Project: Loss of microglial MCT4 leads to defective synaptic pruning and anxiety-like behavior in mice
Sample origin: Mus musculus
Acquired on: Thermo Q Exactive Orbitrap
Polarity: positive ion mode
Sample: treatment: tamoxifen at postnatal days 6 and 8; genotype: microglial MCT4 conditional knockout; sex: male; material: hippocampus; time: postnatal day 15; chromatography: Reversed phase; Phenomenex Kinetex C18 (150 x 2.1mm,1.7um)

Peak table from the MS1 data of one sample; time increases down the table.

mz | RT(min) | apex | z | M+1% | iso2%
159.965 | 4.16 | 1.3e5 | - | - | -
241.998 | 4.16 | 1.0e5 | - | - | -
112.956 | 4.16 | 6.3e4 | - | - | -
279.954 | 4.16 | 5.9e4 | - | - | -
192.056 | 4.16 | 5.7e4 | - | - | -
156.984 | 4.16 | 5.6e4 | - | - | -
135.003 | 4.16 | 5.3e4 | - | - | -
196.994 | 4.16 | 5.1e4 | - | - | -
190.004 | 4.16 | 4.8e4 | - | - | -
153.033 | 4.16 | 4.1e4 | - | - | -
89.002 | 4.16 | 4.0e4 | - | - | -
97.040 | 4.16 | 3.7e4 | - | - | -
143.959 | 4.17 | 4.4e4 | - | - | -
68.993 | 4.18 | 4.1e5 | - | - | -
170.981 | 4.18 | 1.1e5 | - | - | -
187.960 | 4.18 | 7.7e4 | - | - | -
145.930 | 4.18 | 4.8e4 | - | - | -
142.987 | 4.18 | 4.1e4 | - | - | -
199.001 | 4.18 | 3.9e4 | - | - | -
249.970 | 4.19 | 1.8e5 | - | - | -
169.998 | 4.19 | 1.7e5 | - | - | -
188.458 | 4.19 | 4.5e4 | - | - | -
129.959 | 4.19 | 4.1e4 | - | - | -
275.938 | 4.19 | 3.9e4 | - | - | -
536.165 | 4.19 | 3.9e4 | - | - | -
218.984 | 4.19 | 5.7e5 | - | - | -
236.939 | 4.19 | 5.4e5 | - | - | -
115.964 | 4.19 | 3.1e5 | - | - | -
72.081 | 4.19 | 2.7e5 | - | - | -
288.920 | 4.19 | 2.0e5 | - | - | -
238.928 | 4.19 | 1.9e5 | - | - | -
260.924 | 4.19 | 1.3e5 | - | - | -
184.961 | 4.19 | 1.2e5 | - | - | -
303.884 | 4.19 | 1.2e5 | - | - | -
210.933 | 4.19 | 9.6e4 | - | - | -
126.990 | 4.19 | 9.2e4 | - | - | -
201.992 | 4.19 | 8.9e4 | - | - | -
215.983 | 4.19 | 8.6e4 | - | - | -
94.547 | 4.19 | 8.1e4 | - | - | -
211.968 | 4.19 | 7.2e4 | - | - | -
326.874 | 4.19 | 6.4e4 | - | - | -
366.897 | 4.19 | 5.1e4 | - | - | -
168.920 | 4.19 | 5.0e4 | - | - | -
388.844 | 4.19 | 4.9e4 | - | - | -
130.050 | 4.19 | 4.1e4 | - | - | -
338.902 | 4.19 | 4.0e4 | - | - | -
126.537 | 4.19 | 3.9e4 | - | - | -
124.041 | 4.19 | 3.7e4 | - | - | -
129.091 | 4.19 | 2.9e4 | - | - | -
110.016 | 4.20 | 3.5e5 | - | - | -
232.961 | 4.20 | 7.8e4 | - | - | -
153.128 | 4.20 | 4.3e4 | - | - | -
391.284 | 4.21 | 3.6e4 | - | - | -
70.013 | 4.21 | 4.8e5 | - | - | -
112.520 | 4.21 | 1.2e5 | - | - | -
138.055 | 4.22 | 3.5e4 | - | - | -
133.975 | 4.22 | 5.9e4 | - | - | -
127.972 | 4.22 | 3.9e4 | - | - | -
199.133 | 4.22 | 3.2e4 | - | - | -
131.011 | 4.23 | 5.0e4 | - | - | -
122.097 | 4.23 | 4.5e4 | - | - | -
302.897 | 4.24 | 5.5e4 | - | - | -
133.975 | 4.25 | 6.8e4 | - | - | -
125.530 | 4.25 | 4.5e4 | - | - | -
167.020 | 4.25 | 4.1e4 | - | - | -
184.486 | 4.25 | 4.1e4 | - | - | -
157.994 | 4.26 | 4.7e4 | - | - | -
167.006 | 4.26 | 4.5e4 | - | - | -
214.988 | 4.26 | 3.6e4 | - | - | -
199.001 | 4.26 | 3.3e4 | - | - | -
115.964 | 4.26 | 2.8e5 | - | - | -
97.040 | 4.26 | 3.6e4 | - | - | -
151.076 | 4.26 | 3.5e4 | - | - | -
113.968 | 4.27 | 6.5e4 | - | - | -
160.966 | 4.27 | 4.6e4 | - | - | -
111.055 | 4.27 | 3.5e4 | - | - | -
204.967 | 4.27 | 1.9e5 | - | - | -
213.185 | 4.27 | 4.9e4 | - | - | -
100.513 | 4.27 | 4.7e4 | - | - | -
173.079 | 4.27 | 4.6e4 | - | - | -
169.009 | 4.27 | 3.9e4 | - | - | -
102.066 | 4.27 | 3.6e4 | - | - | -
188.979 | 4.27 | 3.3e4 | - | - | -
167.020 | 4.28 | 4.1e4 | - | - | -
141.051 | 4.29 | 5.1e4 | - | - | -
113.007 | 4.29 | 5.0e4 | - | - | -
104.107 | 4.29 | 4.9e4 | - | - | -
237.955 | 4.29 | 4.2e4 | - | - | -
132.004 | 4.29 | 3.6e4 | - | - | -
168.999 | 4.29 | 3.5e4 | - | - | -
111.538 | 4.29 | 3.4e4 | - | - | -
127.972 | 4.29 | 3.3e4 | - | - | -
269.921 | 4.29 | 3.1e4 | - | - | -
115.964 | 4.30 | 3.3e5 | - | - | -
193.974 | 4.30 | 2.2e5 | - | - | -
111.023 | 4.30 | 1.0e5 | - | - | -
182.977 | 4.30 | 8.8e4 | - | - | -
117.935 | 4.30 | 8.5e4 | - | - | -
94.547 | 4.30 | 6.3e4 | - | - | -
326.874 | 4.30 | 6.2e4 | - | - | -
